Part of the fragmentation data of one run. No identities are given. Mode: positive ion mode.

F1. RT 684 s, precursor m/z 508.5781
mass=79.0555;height=4  mass=134.0098;height=5  mass=256.2576;height=7  mass=256.3003;height=4  mass=257.3066;height=7  mass=265.2626;height=5  mass=270.3134;height=5  mass=492.5515;height=8  mass=506.3462;height=7  mass=508.5768;height=100

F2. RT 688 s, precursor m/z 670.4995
mass=189.1094;height=9  mass=191.0251;height=11  mass=206.8956;height=10  mass=239.0963;height=14  mass=446.2414;height=9  mass=485.3444;height=9  mass=553.5734;height=10  mass=558.3751;height=21  mass=559.3810;height=16  mass=670.4943;height=100

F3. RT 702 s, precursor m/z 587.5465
mass=90.9807;height=15  mass=149.9944;height=12  mass=158.9633;height=18  mass=200.8492;height=11  mass=216.9159;height=16  mass=226.9477;height=17  mass=284.8119;height=13  mass=295.8925;height=11  mass=333.1626;height=12  mass=587.5425;height=100

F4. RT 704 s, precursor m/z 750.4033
mass=157.1193;height=13  mass=181.0447;height=17  mass=203.1843;height=17  mass=297.1215;height=12  mass=361.2712;height=13  mass=420.8940;height=14  mass=709.3774;height=100  mass=710.3749;height=46  mass=711.3807;height=56  mass=711.5228;height=15

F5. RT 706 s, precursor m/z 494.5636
mass=106.0914;height=11  mass=107.0807;height=13  mass=214.2339;height=11  mass=251.0368;height=18  mass=260.9876;height=10  mass=307.1082;height=12  mass=347.3911;height=12  mass=365.1757;height=14  mass=491.2969;height=11  mass=494.5613;height=100

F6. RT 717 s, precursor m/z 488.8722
mass=86.0588;height=43  mass=89.0591;height=42  mass=90.9764;height=100  mass=158.9637;height=81  mass=172.9869;height=44  mass=214.8950;height=49  mass=226.9463;height=47  mass=268.2930;height=41  mass=482.5078;height=52  mass=485.7566;height=43

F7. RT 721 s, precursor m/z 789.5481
mass=184.0736;height=36  mass=220.9520;height=14  mass=297.0884;height=13  mass=299.1065;height=14  mass=312.0386;height=13  mass=342.8747;height=13  mass=786.5867;height=14  mass=787.5590;height=14  mass=787.5964;height=29  mass=789.5499;height=100

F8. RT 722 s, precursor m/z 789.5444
mass=184.0725;height=26  mass=226.9471;height=13  mass=279.0878;height=11  mass=297.0880;height=18  mass=317.1275;height=11  mass=617.3752;height=14  mass=718.5799;height=11  mass=786.5825;height=28  mass=787.5850;height=21  mass=789.5477;height=100

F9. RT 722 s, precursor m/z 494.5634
mass=162.9908;height=14  mass=209.1837;height=14  mass=233.0240;height=25  mass=269.0814;height=19  mass=270.3252;height=15  mass=298.0277;height=16  mass=303.0662;height=18  mass=339.1484;height=15  mass=366.0956;height=14  mass=494.5649;height=100

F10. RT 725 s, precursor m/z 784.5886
mass=146.9828;height=20  mass=184.0737;height=27  mass=207.1006;height=31  mass=235.0934;height=18  mass=261.0732;height=15  mass=279.0863;height=58  mass=297.0943;height=100  mass=298.0991;height=20  mass=336.1476;height=20  mass=353.1544;height=39

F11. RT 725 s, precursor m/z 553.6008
mass=158.9627;height=16  mass=162.9963;height=32  mass=208.0523;height=17  mass=226.9485;height=18  mass=351.0761;height=15  mass=508.5418;height=100  mass=509.5433;height=34  mass=535.5742;height=22  mass=550.6208;height=43  mass=551.6340;height=17

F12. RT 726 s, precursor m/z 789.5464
mass=184.0734;height=12  mass=226.9464;height=11  mass=233.0226;height=8  mass=279.0818;height=12  mass=297.0942;height=24  mass=298.1169;height=7  mass=299.1040;height=8  mass=677.4015;height=10  mass=786.5820;height=9  mass=789.5480;height=100

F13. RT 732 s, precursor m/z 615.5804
mass=90.9772;height=12  mass=108.0806;height=13  mass=176.0658;height=21  mass=206.8882;height=18  mass=218.9234;height=14  mass=226.9566;height=17  mass=255.0514;height=18  mass=346.0029;height=13  mass=508.5373;height=12  mass=615.5798;height=100

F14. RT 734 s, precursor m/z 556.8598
mass=95.0862;height=39  mass=133.0925;height=52  mass=158.9633;height=45  mass=216.9265;height=64  mass=226.9506;height=100  mass=270.2836;height=40  mass=352.9021;height=46  mass=430.8940;height=40  mass=508.5450;height=79  mass=543.9956;height=42

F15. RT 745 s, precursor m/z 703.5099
mass=184.0719;height=11  mass=216.9213;height=8  mass=226.9497;height=12  mass=253.0705;height=5  mass=254.0743;height=8  mass=322.1758;height=7  mass=479.2621;height=13  mass=591.3837;height=19  mass=592.3859;height=6  mass=703.5114;height=100

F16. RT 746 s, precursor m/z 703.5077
mass=184.0705;height=4  mass=226.9513;height=7  mass=253.0661;height=12  mass=254.0698;height=4  mass=286.1407;height=5  mass=431.1222;height=4  mass=434.2848;height=4  mass=591.3814;height=12  mass=592.3888;height=7  mass=703.5077;height=100

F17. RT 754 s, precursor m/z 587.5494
mass=107.0172;height=16  mass=158.9644;height=22  mass=162.0486;height=16  mass=190.0274;height=14  mass=211.0372;height=14  mass=216.9188;height=22  mass=270.9802;height=13  mass=304.9805;height=14  mass=483.1238;height=14  mass=587.5469;height=100

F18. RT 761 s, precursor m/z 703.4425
mass=184.0710;height=32  mass=226.9500;height=18  mass=439.2033;height=15  mass=495.2642;height=23  mass=551.3231;height=58  mass=607.3872;height=35  mass=663.4553;height=50  mass=685.4312;height=100  mass=686.4469;height=38  mass=701.3999;height=35

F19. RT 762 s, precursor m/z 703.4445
mass=184.0719;height=57  mass=495.2603;height=23  mass=551.3267;height=51  mass=607.3907;height=34  mass=663.4525;height=60  mass=667.5313;height=16  mass=685.4374;height=100  mass=686.4360;height=42  mass=687.4227;height=23  mass=701.4075;height=52

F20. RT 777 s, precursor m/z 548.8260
mass=87.9762;height=45  mass=105.0050;height=51  mass=158.9626;height=65  mass=160.0401;height=47  mass=194.0235;height=47  mass=196.9698;height=45  mass=205.0698;height=49  mass=216.9217;height=100  mass=263.1214;height=55  mass=298.3407;height=45

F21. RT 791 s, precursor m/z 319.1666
mass=107.0572;height=17  mass=211.0979;height=31  mass=213.1138;height=47  mass=237.1161;height=55  mass=238.1057;height=27  mass=261.1202;height=18  mass=262.1105;height=16  mass=278.1407;height=16  mass=302.1498;height=21  mass=319.1655;height=100

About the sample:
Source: Homo sapiens
MS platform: maXis
Study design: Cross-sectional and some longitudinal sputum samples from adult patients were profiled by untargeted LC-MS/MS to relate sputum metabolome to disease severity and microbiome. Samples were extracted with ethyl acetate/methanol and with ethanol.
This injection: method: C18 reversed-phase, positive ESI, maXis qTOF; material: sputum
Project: Cross Sectional CF Sputum Samples
Accession: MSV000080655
